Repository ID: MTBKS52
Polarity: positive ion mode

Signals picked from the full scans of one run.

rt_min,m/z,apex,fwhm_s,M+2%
15.67,223.992,4.5e1,5,-
15.70,568.592,4.1e1,6,-
15.71,763.455,5.0e1,4,-
15.71,580.594,4.6e1,4,-
15.72,564.563,4.7e1,8,-
15.73,184.991,7.7e1,15,-
15.73,243.892,6.7e1,23,-
15.73,112.522,5.1e1,14,-
15.74,538.540,4.5e1,6,-
15.74,554.568,4.3e1,20,-
15.75,143.965,6.5e1,9,-
15.75,223.995,4.5e1,5,-
15.75,606.604,4.1e1,10,-
15.76,564.556,4.3e1,11,-
15.77,566.567,5.3e1,14,-
15.78,111.521,6.7e1,21,-
15.78,395.236,5.4e1,3,-
15.78,578.578,4.1e1,8,-
15.80,141.001,4.9e1,10,-
15.80,395.227,4.8e1,5,-
15.80,566.574,4.2e1,5,-
15.82,622.636,4.0e1,13,-
15.83,338.350,7.8e1,7,-
15.83,140.997,4.4e1,5,-
15.83,182.969,4.4e1,7,-
15.86,144.985,5.6e1,7,-
15.89,338.350,6.6e1,21,-
15.89,606.597,4.9e1,3,-
15.89,112.520,4.0e1,13,-
15.91,111.524,5.6e1,7,-
15.91,524.524,3.8e1,9,-
15.92,578.572,4.8e1,14,-
15.94,564.565,4.1e1,5,-
15.95,566.568,4.5e1,3,-
15.96,284.302,7.7e1,5,-
15.96,580.584,4.8e1,13,-
15.96,608.623,4.1e1,12,-
15.97,608.612,4.2e1,16,-
15.97,568.586,4.7e1,9,-
15.98,243.889,4.6e1,5,-
16.01,310.316,2.8e2,5,-
16.02,636.645,3.8e1,5,-
16.04,590.575,4.1e1,5,-
16.05,620.626,4.2e1,4,-
16.06,566.579,5.0e1,5,-
16.07,608.627,4.0e1,4,-
16.08,554.569,3.9e1,9,-
16.09,143.963,4.9e1,16,-
16.10,592.586,4.7e1,7,-
16.10,582.605,4.5e1,4,-
16.10,604.590,4.2e1,5,-
16.12,578.581,4.2e1,7,-
16.14,562.534,4.1e1,6,-
16.17,336.333,7.9e1,4,-
16.17,566.572,4.8e1,7,-
16.17,580.593,4.7e1,5,-
16.18,184.991,4.4e1,18,-
16.18,620.617,4.1e1,8,-
16.19,552.563,4.5e1,14,-
16.19,578.570,4.1e1,11,-
16.19,608.620,4.6e1,15,-
16.19,564.560,4.4e1,14,-
16.21,144.987,7.5e1,22,-
16.24,594.607,4.3e1,4,-
16.24,582.603,3.9e1,4,-
16.24,633.161,5.3e2,4,47
16.24,657.241,5.2e1,3,-
16.24,634.639,4.8e1,4,-
16.24,632.629,3.9e1,6,-
16.25,628.206,2.3e2,3,46
16.25,642.223,1.4e2,3,-
16.25,644.218,4.9e1,4,-
16.29,606.602,4.8e1,3,-
16.29,580.583,4.2e1,17,-
16.30,622.625,4.3e1,5,-
16.30,146.984,3.9e1,23,-
16.31,582.600,3.8e1,7,-
16.32,538.543,3.9e1,12,-
16.33,552.554,4.6e1,14,-
16.34,606.606,4.1e1,3,-
16.34,102.129,3.8e1,14,-
16.35,594.605,4.1e1,6,-
16.38,620.619,3.9e1,6,-
16.40,144.986,8.0e1,26,-
16.40,578.577,4.4e1,3,-
16.41,338.348,5.3e1,9,-
16.44,610.197,8.9e1,11,-
16.47,594.600,4.2e1,12,-
16.48,101.073,1.4e2,81,-
16.52,566.570,4.4e1,5,-
16.52,608.626,3.9e1,3,-
16.52,578.567,4.2e1,7,-
16.53,592.584,4.1e1,4,-
16.56,636.643,4.1e1,22,-
16.57,102.132,4.1e1,9,-
16.57,144.987,9.4e1,24,-
16.58,606.603,4.6e1,14,-
16.65,413.273,7.7e2,4,-
16.65,391.292,5.1e2,5,-
16.65,149.027,1.5e2,4,-
16.65,803.556,1.4e2,2,-
16.65,279.167,5.9e1,3,-
16.65,167.036,4.5e1,4,-
16.66,436.355,4.9e1,6,-
16.68,566.578,3.9e1,4,-
16.68,393.306,2.3e2,4,-
16.69,371.329,4.9e1,5,-
16.80,536.179,6.6e1,6,-
16.80,338.353,3.9e1,8,-
16.86,594.598,3.9e1,11,-
16.90,634.630,3.8e1,8,-
16.95,632.608,4.6e1,6,-
16.96,709.190,4.2e1,3,-
16.96,708.190,4.1e1,4,-
16.97,702.230,5.4e1,2,-
16.98,321.322,1.6e2,4,-
16.98,228.204,1.0e2,4,-
16.98,406.336,6.9e1,5,-
16.99,338.326,2.4e3,2,-
16.99,339.347,1.2e3,4,-
16.99,250.183,2.8e2,4,-
16.99,675.688,2.1e2,4,-
16.99,340.359,1.7e2,6,-
16.99,266.181,9.2e1,3,-
16.99,338.794,6.7e1,3,-
17.00,676.683,1.0e2,4,-
17.01,312.332,7.6e1,5,-
17.05,594.607,5.2e1,6,-
17.06,568.581,4.2e1,10,-
17.06,622.635,4.1e1,5,-
17.09,566.573,4.5e1,13,-
17.09,582.592,4.3e1,3,-
17.10,765.546,1.1e2,6,-
17.10,590.564,4.4e1,7,-
17.11,764.547,2.8e2,6,-
17.11,685.446,2.4e2,5,-
17.11,663.464,1.7e2,5,-
17.11,763.530,1.7e2,5,-
17.11,694.517,1.1e2,4,-
17.11,742.505,9.7e1,6,-
17.11,606.596,5.0e1,4,-
17.11,636.660,3.9e1,5,-
17.12,750.535,4.0e2,5,-
17.12,708.525,1.9e2,5,-
17.12,694.503,1.1e2,5,-
17.12,592.584,5.0e1,9,-
17.12,620.606,4.6e1,5,-
17.12,608.615,4.5e1,16,-
17.12,664.665,3.9e1,8,-
17.12,592.596,4.8e1,12,-
17.12,576.557,4.3e1,15,-
17.12,610.626,4.3e1,7,-
17.16,606.611,5.0e1,4,-
17.17,620.619,5.6e1,16,-
17.17,632.622,4.2e1,10,-
17.17,648.652,5.3e1,4,-
17.17,568.591,4.3e1,9,-
17.17,146.984,3.9e1,15,-
17.18,650.662,4.4e1,4,-
17.19,622.635,4.7e1,7,-
17.20,552.562,4.6e1,7,-
17.22,608.621,7.1e1,13,-
17.22,582.594,4.1e1,7,-
17.23,566.566,5.4e1,7,-
17.23,578.572,5.3e1,10,-
17.23,443.338,4.1e1,14,-
17.23,658.626,4.2e1,16,-
17.23,540.560,3.9e1,12,-
17.24,644.608,4.2e1,8,-
17.25,606.603,5.4e1,9,-
17.25,607.593,5.0e1,5,-
17.26,616.583,3.8e1,13,-
17.27,646.625,4.9e1,7,-
17.27,576.552,4.7e1,11,-
17.27,568.578,4.1e1,8,-
17.28,273.171,4.9e1,6,-
17.28,581.578,4.0e1,3,-
17.29,621.615,4.1e1,9,-
17.31,618.596,5.1e1,10,-
17.31,634.629,4.8e1,7,-
17.31,578.573,4.3e1,3,-
17.32,566.577,5.5e1,10,-
17.32,662.656,4.7e1,4,-
17.32,582.603,4.3e1,20,-
17.32,607.606,3.8e1,4,-
17.34,620.616,5.6e1,8,-
17.34,580.584,5.1e1,7,-
17.34,604.583,4.4e1,14,-
17.34,610.625,4.8e1,4,-
17.34,273.172,4.1e1,5,-
17.35,578.560,4.6e1,5,-
17.38,622.637,5.9e1,13,-
17.39,552.560,4.3e1,6,-
17.39,646.633,4.2e1,7,-
17.40,618.604,4.8e1,7,-
17.40,604.593,4.7e1,4,-
17.40,633.605,3.9e1,4,-
17.41,594.601,5.9e1,9,-
17.41,592.575,4.7e1,3,-
17.42,664.667,4.7e1,8,-
17.42,564.549,3.8e1,5,-
17.43,605.590,4.2e1,6,-
17.44,622.628,5.6e1,7,-
17.45,590.570,4.7e1,20,-
17.46,620.625,6.1e1,3,-
17.46,580.594,4.8e1,4,-
17.47,606.598,5.6e1,14,-
17.47,634.624,5.5e1,6,-
17.48,273.173,4.1e1,4,-
17.49,618.595,4.5e1,3,-
17.50,564.564,4.2e1,4,-
17.50,662.646,4.0e1,4,-
17.51,566.568,5.0e1,10,-
17.51,646.635,4.8e1,3,-
17.51,662.664,4.4e1,10,-
17.51,580.585,4.3e1,5,-
17.51,650.668,4.2e1,6,-
17.53,552.539,4.2e1,4,-
17.54,604.578,4.8e1,5,-
17.54,624.630,4.5e1,3,-
17.54,608.626,4.3e1,7,-
17.54,568.587,4.2e1,3,-
17.54,564.548,4.1e1,6,-
17.55,581.589,4.4e1,5,-
17.55,580.573,4.4e1,6,-
17.55,618.595,4.3e1,4,-
17.57,182.195,4.3e1,36,-
17.57,605.580,4.0e1,10,-
17.58,100.115,9.9e1,3,-
17.58,102.130,8.8e1,7,-
17.58,662.662,4.1e1,9,-
17.59,171.188,1.4e2,3,-
17.59,782.201,6.8e1,4,-
17.59,636.646,4.6e1,5,-
17.61,596.597,4.2e1,3,-
17.61,538.533,4.2e1,6,-
17.62,265.970,7.4e1,5,-
17.62,608.612,5.3e1,7,-
17.62,362.935,5.1e1,8,-
17.63,226.957,1.4e2,8,-
17.63,622.631,5.2e1,8,-
17.64,430.922,8.9e1,10,-
17.65,674.657,4.5e1,4,-
17.65,550.537,3.8e1,11,-
17.66,702.862,3.8e1,4,-
17.67,594.602,4.9e1,8,-
17.68,622.622,5.8e1,6,-
17.68,650.645,4.7e1,4,-
17.69,596.622,4.1e1,5,-
17.69,678.677,3.9e1,5,-
17.70,604.581,5.1e1,8,-
17.70,618.588,4.5e1,7,-
17.71,622.633,5.8e1,6,-
17.71,646.623,5.4e1,15,-
17.72,606.596,5.1e1,8,-
17.72,554.574,4.9e1,4,-
17.72,590.566,4.6e1,4,-
17.73,592.588,5.5e1,18,-
17.73,605.584,4.8e1,3,-
17.73,576.552,4.0e1,4,-
17.74,620.612,4.8e1,6,-
17.74,621.610,4.0e1,5,-
17.74,552.559,4.0e1,5,-
17.75,672.656,5.0e1,4,-
17.76,566.565,4.7e1,11,-
17.76,578.577,4.5e1,5,-
17.76,618.601,4.0e1,4,-
17.77,594.593,4.8e1,7,-
17.77,636.647,4.3e1,6,-
17.77,564.564,4.2e1,5,-
17.78,610.630,4.5e1,8,-
17.78,602.563,4.3e1,2,-
17.78,624.650,4.3e1,7,-
17.78,662.673,4.2e1,4,-
17.78,593.582,3.9e1,7,-
17.79,144.984,4.0e2,16,-
17.79,146.984,2.4e2,15,-
17.80,103.959,1.5e2,7,-
17.81,490.824,8.2e2,2,-
17.81,451.799,1.8e2,2,-
17.81,486.829,1.6e2,2,-
17.82,149.957,3.6e2,2,-
17.82,151.954,1.7e2,2,-
17.82,223.997,1.4e2,4,-
17.82,308.898,1.1e2,2,-
17.82,310.894,5.5e1,2,-
17.82,375.798,5.2e1,3,-
17.83,115.970,1.1e2,3,-
17.83,421.803,8.5e1,2,-
17.83,121.963,4.9e1,2,-
17.83,243.889,1.2e2,3,-
17.83,270.896,9.4e1,4,-
17.83,246.869,3.8e1,4,-
17.84,165.989,6.2e1,6,-
17.84,259.890,4.1e1,5,-
17.85,282.917,1.1e2,7,-
17.87,111.984,7.8e1,3,-
17.87,254.920,7.2e1,5,-
17.87,341.819,5.4e1,4,-
17.88,241.889,5.1e2,6,-
17.88,213.894,9.1e1,6,-
17.88,239.895,6.4e1,4,-
17.88,174.959,4.7e1,4,-
17.88,293.865,4.3e1,3,-
17.89,172.963,8.9e1,4,-
17.89,131.934,8.6e1,3,-
17.89,274.868,6.3e1,3,-
17.90,172.959,5.8e1,5,-
17.92,128.956,1.9e2,18,-
17.92,303.891,8.3e1,11,-
17.93,287.897,5.6e1,2,-
17.94,130.970,2.6e2,20,-
17.94,110.020,2.2e2,17,-
17.94,169.981,6.3e1,11,-
17.94,158.963,4.4e2,19,-
17.96,453.796,7.3e1,8,-
17.96,112.958,4.7e1,4,-
17.97,142.967,7.3e1,7,-
17.97,147.974,6.3e1,4,-
17.98,182.988,2.1e2,16,-
17.98,154.994,1.8e2,16,-
17.98,159.972,8.2e1,17,-
17.98,275.896,6.3e1,10,-
17.98,304.899,4.3e1,8,-
17.99,408.796,9.4e1,7,-
17.99,171.998,6.1e1,14,-
17.99,111.980,1.1e2,9,-
17.99,147.971,6.1e1,7,-
18.00,363.799,7.7e1,6,-
18.00,156.973,4.1e1,7,-
18.02,112.962,4.5e1,3,-
18.03,114.970,7.1e1,24,-
18.04,113.964,6.0e2,27,-
18.05,258.893,1.8e2,13,-
18.05,111.974,7.4e1,10,-
18.05,139.972,6.6e1,6,-
18.06,141.959,6.4e2,44,-
18.08,246.869,1.9e2,18,-
18.09,287.897,1.3e2,13,-
18.10,408.798,7.8e1,4,-
18.13,142.968,7.8e1,24,-
18.13,139.968,7.5e1,6,-
18.14,143.962,4.0e1,14,-
18.20,111.977,7.2e1,3,-
18.20,186.963,6.9e1,8,-
18.26,139.968,5.4e1,17,-
18.31,182.993,4.8e1,4,-
18.34,258.891,7.8e1,13,-
18.34,263.870,3.9e1,3,-
18.39,186.962,4.8e1,7,-
18.46,142.966,4.3e1,22,-
18.52,130.970,5.6e1,24,-
18.64,128.952,5.4e1,7,-
18.78,113.965,8.8e1,5,-
18.78,118.947,4.2e1,33,-
18.88,113.967,7.8e1,20,-
18.96,128.955,4.5e1,15,-
18.98,145.937,4.7e1,17,-
19.08,158.965,6.7e1,13,-
19.09,128.954,4.0e1,15,-
